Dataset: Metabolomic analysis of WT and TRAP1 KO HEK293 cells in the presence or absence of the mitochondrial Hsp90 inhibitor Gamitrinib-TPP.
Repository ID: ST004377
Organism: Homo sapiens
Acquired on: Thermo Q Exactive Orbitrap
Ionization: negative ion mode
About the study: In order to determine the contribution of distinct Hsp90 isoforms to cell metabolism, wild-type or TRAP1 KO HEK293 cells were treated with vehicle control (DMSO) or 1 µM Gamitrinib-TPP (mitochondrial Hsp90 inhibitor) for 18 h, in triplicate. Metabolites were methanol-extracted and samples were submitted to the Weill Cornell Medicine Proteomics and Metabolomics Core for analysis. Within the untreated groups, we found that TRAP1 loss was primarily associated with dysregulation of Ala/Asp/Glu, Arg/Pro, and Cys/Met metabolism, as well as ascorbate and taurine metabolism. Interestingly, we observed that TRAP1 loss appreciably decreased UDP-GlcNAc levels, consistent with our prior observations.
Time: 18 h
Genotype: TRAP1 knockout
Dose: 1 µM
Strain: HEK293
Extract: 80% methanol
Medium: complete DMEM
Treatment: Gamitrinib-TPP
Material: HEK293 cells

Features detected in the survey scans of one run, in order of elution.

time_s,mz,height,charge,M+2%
643,108.920,8.7e4,-,-
643,409.986,7.6e4,-,-
643,499.051,7.5e4,-,-
643,328.062,6.1e4,-,-
644,286.070,2.8e5,-,-
644,145.086,2.1e5,-,-
644,145.040,2.1e5,-,-
644,326.065,2.0e5,-,-
644,233.935,1.6e5,-,-
644,355.919,1.4e5,-,-
644,290.088,1.3e5,-,-
644,158.046,1.2e5,-,-
644,71.013,1.2e5,-,-
644,164.012,1.0e5,-,-
644,381.000,9.0e4,-,-
644,337.125,8.8e4,-,-
644,101.072,8.1e4,-,-
644,246.982,7.9e4,-,-
646,286.978,2.3e5,-,-
646,434.893,2.2e5,-,-
646,315.905,2.0e5,-,-
646,199.954,1.6e5,-,-
646,386.921,1.5e5,-,-
646,439.055,1.4e5,-,-
646,259.921,1.4e5,-,-
646,236.078,1.3e5,-,-
646,240.982,1.3e5,-,-
646,114.003,1.3e5,-,-
646,200.951,1.2e5,-,-
646,131.046,1.2e5,-,-
646,318.077,1.2e5,-,-
646,249.109,1.1e5,-,-
646,255.938,1.0e5,-,-
646,278.938,8.6e4,-,-
646,110.044,3.9e4,-,-
647,259.016,2.5e5,-,-
647,202.970,1.5e5,-,-
647,297.883,1.2e5,-,-
647,435.893,1.2e5,-,-
647,238.985,1.1e5,-,-
